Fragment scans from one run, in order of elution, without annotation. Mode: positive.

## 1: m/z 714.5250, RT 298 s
strong (>30%): 125.029 286.106 369.172 432.365 476.393 520.420
medium (5-30%): 103.035 164.919 237.077 385.083 408.145 414.206 487.349 532.391 564.444 653.003 695.765 711.327

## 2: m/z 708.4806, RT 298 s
strong (>30%): 488.351 540.292 708.487
medium (5-30%): 109.101 112.105 243.119 275.103 287.145 288.133 332.165 361.201 373.194 374.246 489.349 629.843 649.476 667.884 706.465

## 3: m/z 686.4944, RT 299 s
strong (>30%): 686.501
medium (5-30%): 174.126 190.027 211.143 337.186 351.215 359.235 374.327 418.358 430.359 462.380 473.301 507.246 515.016 576.205 596.340 639.086 683.420

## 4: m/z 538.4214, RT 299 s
strong (>30%): 538.427
medium (5-30%): 101.052 143.110 177.011 212.236 213.241 221.132 230.248 251.159 253.165 254.234 261.121 325.887 337.101 417.756 479.942 489.827 495.252

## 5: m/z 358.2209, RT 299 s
strong (>30%): 358.224
medium (5-30%): 342.194 343.199
weak (<5%): 132.106 179.002 179.071 183.111 219.166 255.207 280.142 284.128 297.184 317.207 323.126 327.166 338.235 339.887 341.221

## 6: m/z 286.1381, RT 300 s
strong (>30%): 174.062 201.052 228.111
medium (5-30%): 112.074 143.114 164.945 173.059 173.082 186.101 194.168 203.136 226.096 226.189 232.138 240.229 258.150 267.158 269.166

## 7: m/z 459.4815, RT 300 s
strong (>30%): 230.245
medium (5-30%): 231.252 459.487
weak (<5%): 228.274

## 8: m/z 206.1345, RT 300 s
strong (>30%): 206.137
medium (5-30%): 171.120 189.125
weak (<5%): 170.117

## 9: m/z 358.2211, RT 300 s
strong (>30%): 358.225
medium (5-30%): 123.112 155.081 255.195 280.068 293.204 299.137 299.195 304.095 317.211 319.209 333.147 338.133 339.199 342.195 356.114
weak (<5%): 316.889 326.159

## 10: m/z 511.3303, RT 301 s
strong (>30%): 511.337
medium (5-30%): 161.129 454.327 509.290
weak (<5%): 126.102 191.179 235.173 247.209 251.182 261.185 293.140 435.313 463.267 477.249 491.332 493.810 508.771 509.363

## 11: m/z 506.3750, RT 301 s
strong (>30%): 107.085 125.095 187.147 407.329 453.335 471.344
medium (5-30%): 133.082 201.161 205.149 219.173 228.122 235.166 247.162 341.255 408.335 435.320 436.331 472.337

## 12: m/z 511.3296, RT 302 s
strong (>30%): 511.336
medium (5-30%): 223.147 226.257 254.214 277.979 317.197 375.227 396.772 455.359 462.760 467.377 471.315 486.710 492.374 508.845 509.288 509.324 509.382

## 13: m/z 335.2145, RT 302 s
strong (>30%): 271.203 317.211 318.215
medium (5-30%): 159.114 185.127 188.153 197.131 199.148 202.169 215.141 243.140 253.197 255.205 273.224 293.159 299.202 319.215 335.216

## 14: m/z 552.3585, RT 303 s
strong (>30%): 149.021 193.049 385.091
medium (5-30%): 150.025 194.051 228.117 341.067 386.093 387.099 533.102 534.114 549.317
weak (<5%): 133.087 176.042 212.100 359.079 469.214 533.160

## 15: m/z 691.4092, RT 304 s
strong (>30%): 357.203
medium (5-30%): 193.046 201.164 358.172 358.202 359.216 398.223
weak (<5%): 133.083 228.064 331.184 339.186 357.276 428.030 451.100 521.335 528.309 541.980 658.421

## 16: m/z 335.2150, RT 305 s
strong (>30%): 201.161 247.166 271.205 299.203 317.207
medium (5-30%): 161.129 167.111 187.149 199.146 201.187 219.132 232.127 245.150 273.219 288.203 315.199 318.228 333.206

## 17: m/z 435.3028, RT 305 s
strong (>30%): 101.060 353.284 399.288 417.295
medium (5-30%): 147.121 156.072 163.073 175.146 192.846 212.244 317.254 331.172 355.201 355.264 381.279 382.278 387.311 400.290

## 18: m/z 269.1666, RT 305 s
strong (>30%): 269.170
medium (5-30%): 93.067 209.158 209.970 226.248 251.158
weak (<5%): 153.088 161.086 191.187 235.206 267.189

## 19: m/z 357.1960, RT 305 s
strong (>30%): 357.201
medium (5-30%): 189.119 190.001 201.128 203.136 211.152 259.201 297.178 310.010 312.194 335.669 339.196 341.269 348.059 349.171 355.156 355.266
weak (<5%): 253.193

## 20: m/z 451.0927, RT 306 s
strong (>30%): 451.095
medium (5-30%): 89.061 165.078 186.109 195.157 208.118 213.200 271.119 318.206 321.011 357.185 369.971 417.294 435.220 435.312
weak (<5%): 162.091 208.076 433.201

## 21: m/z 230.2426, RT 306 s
strong (>30%): 230.246
medium (5-30%): 144.001 157.092 173.097 228.268

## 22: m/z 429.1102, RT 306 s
strong (>30%): 385.088 429.112
medium (5-30%): 179.116 193.046 227.072 228.122 237.071 241.158 311.184 313.069 317.980 318.090 338.180 368.204 386.068 386.973 403.096 427.243

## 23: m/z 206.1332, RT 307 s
strong (>30%): 76.076 77.076 111.119 133.098 188.126

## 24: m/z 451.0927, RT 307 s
strong (>30%): 451.098
medium (5-30%): 145.051 195.104 208.089 226.093 256.258 261.181 274.917 276.062 283.689 317.185 331.146 333.190 361.177 366.100 413.288 449.257 449.297

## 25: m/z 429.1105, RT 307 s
strong (>30%): 101.060 149.129 157.113 193.047 205.145 228.114 249.056 261.130 347.316 362.872 363.167 369.171 371.211 375.274 384.100 385.087 386.104 414.269

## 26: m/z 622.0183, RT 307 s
strong (>30%): 124.084 147.044 254.926 284.076 285.116 285.182 289.948 290.912 311.945 331.938 360.227 393.962 509.042 540.006 583.149 587.359 615.912 619.410

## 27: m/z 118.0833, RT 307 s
strong (>30%): 118.084
medium (5-30%): 118.030 118.125

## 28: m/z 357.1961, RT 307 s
strong (>30%): 274.220 357.199
medium (5-30%): 75.054 175.146 195.168 215.142 275.222 276.810 287.157 295.177 297.139 314.227 315.130 320.232 338.235 339.191 339.275 355.224

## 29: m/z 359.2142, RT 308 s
strong (>30%): 357.201 359.219
medium (5-30%): 85.102 111.079 149.129 179.102 228.118 245.151 249.901 295.092 297.137 297.245 298.280 301.257 313.195 334.144 339.223 341.237

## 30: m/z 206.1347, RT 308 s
strong (>30%): 206.137
medium (5-30%): 150.092 183.026 188.124 189.103

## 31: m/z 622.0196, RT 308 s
strong (>30%): 622.028
medium (5-30%): 116.912 117.055 228.075 228.114 229.914 237.146 260.114 302.153 350.660 359.210 393.973 407.176 433.983 540.005 548.354 605.347 619.361

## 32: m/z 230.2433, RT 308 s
strong (>30%): 230.245
medium (5-30%): 138.136 151.148 213.015 213.180 228.276
weak (<5%): 228.114

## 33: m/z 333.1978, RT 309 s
strong (>30%): 89.060 147.115 157.096 166.099 175.195 187.122 240.138 240.265 246.156 259.154 259.210 271.170 271.201 286.170 287.211 288.224 331.180 333.194

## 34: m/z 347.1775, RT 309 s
strong (>30%): 129.052 199.144 219.102 224.056 231.097 285.170 301.183 307.080 345.206 345.243
medium (5-30%): 131.058 135.086 170.858 174.070 220.115 232.099 317.168 327.230

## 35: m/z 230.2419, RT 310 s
strong (>30%): 229.268 230.247
medium (5-30%): 229.171
weak (<5%): 230.134

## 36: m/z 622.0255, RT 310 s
strong (>30%): 622.024
medium (5-30%): 99.045 172.097 245.909 267.941 287.944 301.173 333.195 344.138 349.714 380.291 493.251 495.988 497.334 540.000 561.011 619.397 620.414

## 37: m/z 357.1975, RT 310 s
strong (>30%): 171.113 217.191 228.122 231.200 241.926 280.265 281.113 288.201 295.280 303.236 313.142 315.155 332.300 338.307 339.191 339.232 341.045 355.198

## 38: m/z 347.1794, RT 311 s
strong (>30%): 347.182
medium (5-30%): 111.081 139.107 161.136 177.055 179.112 191.106 219.101 233.061 241.114 245.114 295.226 297.191 312.290 314.151 327.210 338.035 345.201

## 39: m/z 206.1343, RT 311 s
strong (>30%): 188.121 206.135
medium (5-30%): 80.948 104.076 149.090

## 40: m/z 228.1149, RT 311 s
strong (>30%): 228.118
medium (5-30%): 128.949 137.097 182.159 209.150
weak (<5%): 185.959

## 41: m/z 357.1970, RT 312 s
strong (>30%): 357.202
medium (5-30%): 94.038 292.239 295.233 317.206 320.221 339.145 339.194 340.202
weak (<5%): 163.110 189.106 203.136 263.103 302.214 317.169 337.183 341.119 355.285

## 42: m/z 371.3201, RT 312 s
strong (>30%): 268.261
medium (5-30%): 269.264

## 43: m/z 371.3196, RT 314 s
strong (>30%): 268.262
medium (5-30%): 269.264
weak (<5%): 167.104

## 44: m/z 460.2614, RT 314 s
strong (>30%): 119.084 135.079 415.211
medium (5-30%): 107.082 120.086 281.132 416.213 417.215
weak (<5%): 91.052 111.036 129.044 136.080 147.067 254.205 282.149 397.199 421.193

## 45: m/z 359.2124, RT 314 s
strong (>30%): 359.218
medium (5-30%): 85.027 113.096 120.957 165.124 198.133 205.164 225.016 290.178 293.202 322.294 327.250 339.186 347.083 357.196 357.230
weak (<5%): 245.216

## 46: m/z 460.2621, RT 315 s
strong (>30%): 119.084 415.209 460.267
medium (5-30%): 105.072 120.087 135.077 145.046 147.066 183.131 227.215 281.140 282.147 295.115 416.211 417.213
weak (<5%): 135.032 193.040 440.234

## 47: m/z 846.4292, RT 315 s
strong (>30%): 119.083 415.210 416.214 432.234 437.185
medium (5-30%): 91.058 120.088 135.077 225.106 227.151 281.138 371.241 465.170 495.144 495.296 501.305 807.127 808.006

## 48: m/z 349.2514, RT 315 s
strong (>30%): 145.047
medium (5-30%): 85.025 86.030 91.037 95.082 99.043 109.025 127.036 137.152 145.081 157.000 163.059 185.096 287.209
weak (<5%): 221.188 255.250 307.255 322.205

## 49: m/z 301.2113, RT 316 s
strong (>30%): 255.210 301.215
medium (5-30%): 95.085 109.100 135.115 147.082 147.116 185.130 193.118 197.195 205.116 215.177 217.118 221.158 225.118 240.219 245.153 284.202

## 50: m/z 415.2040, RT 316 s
strong (>30%): 119.083 415.209
medium (5-30%): 80.948 91.051 119.115 120.087 135.078 159.116 191.179 234.122 277.194 294.803 319.296 331.210 357.201 373.191 375.805 396.922

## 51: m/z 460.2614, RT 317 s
strong (>30%): 119.083 125.092 135.078 179.081 213.132 215.136 229.104 281.140 293.251 356.218 357.170 382.279 397.280 415.210 416.215 423.331 457.317 460.255

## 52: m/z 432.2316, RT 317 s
strong (>30%): 119.084 135.078 228.121 281.134 327.165 346.176 415.226
medium (5-30%): 239.143 241.118 256.092 277.222 293.061 354.270 372.249 379.018 414.308 415.289 416.178

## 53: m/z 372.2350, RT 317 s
strong (>30%): 372.239
medium (5-30%): 356.206 357.211 370.290
weak (<5%): 85.026 166.082 167.115 194.115 268.268 296.132 301.158 313.139 328.161 328.190 329.208 331.145 340.176 341.186

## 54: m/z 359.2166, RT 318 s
strong (>30%): 359.213
medium (5-30%): 212.195 213.155 258.157 275.244 291.236 301.998 318.206 321.094 321.234 342.116 356.219 357.199 357.233 357.307
weak (<5%): 285.957

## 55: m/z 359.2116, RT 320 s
strong (>30%): 357.225
medium (5-30%): 107.044 128.988 175.081 178.090 219.135 228.114 273.240 292.867 294.966 297.745 301.294 303.228 313.198 319.238 323.074 332.021 357.170

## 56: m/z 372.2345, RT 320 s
strong (>30%): 167.105 213.144 243.211 268.256 269.261 277.025 296.096 310.757 317.112 354.196 355.062 356.212 357.217 370.293
medium (5-30%): 270.171 279.122 284.186 354.258

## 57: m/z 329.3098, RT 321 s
strong (>30%): 268.261 329.314
medium (5-30%): 269.264

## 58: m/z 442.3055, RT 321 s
strong (>30%): 442.307
medium (5-30%): 124.035 133.080 177.035 181.089 191.089 193.051 261.111 267.231 271.192 299.201 323.243 347.139 364.188 371.178 373.230 385.193 426.342

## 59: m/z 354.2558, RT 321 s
strong (>30%): 273.216 354.260
medium (5-30%): 99.050 109.095 123.110 193.118 211.101 228.118 243.202 255.188 256.211 257.224 271.207 275.228 309.199 309.225 317.209 319.227

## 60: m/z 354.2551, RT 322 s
strong (>30%): 354.260
medium (5-30%): 135.116 151.072 273.218 301.216 317.211 335.214 336.222
weak (<5%): 98.981 161.129 163.115 191.149 251.187 253.196 274.214 307.198 320.231 337.230

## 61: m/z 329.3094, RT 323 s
strong (>30%): 268.262
medium (5-30%): 107.079 175.074 181.126 196.114 211.205 215.140 257.185 269.261 292.048 293.212 295.220 312.216 313.169 316.273 327.233
weak (<5%): 203.193

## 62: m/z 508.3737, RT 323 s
strong (>30%): 314.262 358.293 402.315 429.248 446.352 467.788 490.369 505.312
medium (5-30%): 161.130 177.015 207.065 302.028 326.209 360.302 380.267 413.182 457.264 470.330

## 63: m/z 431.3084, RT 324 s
strong (>30%): 84.044 127.111 149.113 161.044 176.147 228.120 281.134 314.269 316.161 353.128 367.261 372.212 373.197 402.312 411.281 413.237 413.328 414.314

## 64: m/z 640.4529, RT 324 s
strong (>30%): 402.319 446.342 640.460
medium (5-30%): 177.118 191.125 267.023 269.153 314.261 341.206 353.236 359.297 409.243 447.352 458.302 471.265 490.376 534.394 596.433

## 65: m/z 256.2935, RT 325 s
strong (>30%): 256.296
medium (5-30%): 123.160 226.214
weak (<5%): 124.117 196.140 211.145 220.212 231.129 232.821

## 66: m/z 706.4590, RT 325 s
strong (>30%): 149.080 201.109 227.220 228.114 235.816 311.121 315.136 325.245 357.202 358.282 360.139 370.096 401.139 458.305 636.258 665.929 704.429 704.520

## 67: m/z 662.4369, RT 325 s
strong (>30%): 178.144 197.082 235.063 251.136 261.139 289.220 311.103 315.082 323.155 341.202 375.213 417.171 419.168 447.155 448.103 618.366 623.294 623.335

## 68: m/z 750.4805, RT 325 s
strong (>30%): 159.116 177.115 199.130 327.119 386.193 405.310 429.031 431.075 446.340 495.254 533.987 534.408 578.428 607.375 690.278 709.135 738.846 748.531

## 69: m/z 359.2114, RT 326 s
strong (>30%): 227.123 232.953 291.195 296.153 342.215 343.254 357.202
medium (5-30%): 185.136 187.104 227.063 241.231 298.193 341.201 342.249 343.128

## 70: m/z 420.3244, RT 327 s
strong (>30%): 226.217
medium (5-30%): 199.169 201.095 204.136 226.187 227.214 238.164 252.999 261.136 289.140 373.231 398.108 418.511 420.331
weak (<5%): 252.921 417.169

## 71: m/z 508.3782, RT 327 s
strong (>30%): 226.214 227.212 508.381
medium (5-30%): 101.057 129.092 133.083 143.104 201.122 211.149 226.269 274.882 298.229 309.161 312.877 358.296 414.152 464.358 477.272

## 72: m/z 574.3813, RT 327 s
strong (>30%): 289.143 311.130
medium (5-30%): 101.056 107.068 120.952 151.099 191.103 245.114 279.839 292.352 330.172 350.172 352.149 441.249 455.279 470.297 513.046 557.360

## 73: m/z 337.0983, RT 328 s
strong (>30%): 337.103
medium (5-30%): 273.216 301.210 317.207 335.221
weak (<5%): 133.098 135.114 148.117 200.147 243.205 245.225 253.193 255.208 271.199 289.213 308.889 318.213 319.309

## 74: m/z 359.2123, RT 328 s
strong (>30%): 149.058 341.201 357.203
medium (5-30%): 133.100 142.044 149.093 150.063 170.116 173.130 179.137 199.143 237.225 276.234 282.163 317.171 342.209 343.193
weak (<5%): 345.332

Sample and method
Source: Homo sapiens
Instrument: maXis
Preparation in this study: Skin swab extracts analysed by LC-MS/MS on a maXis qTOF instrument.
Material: skin swab extract
Data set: skin swabs
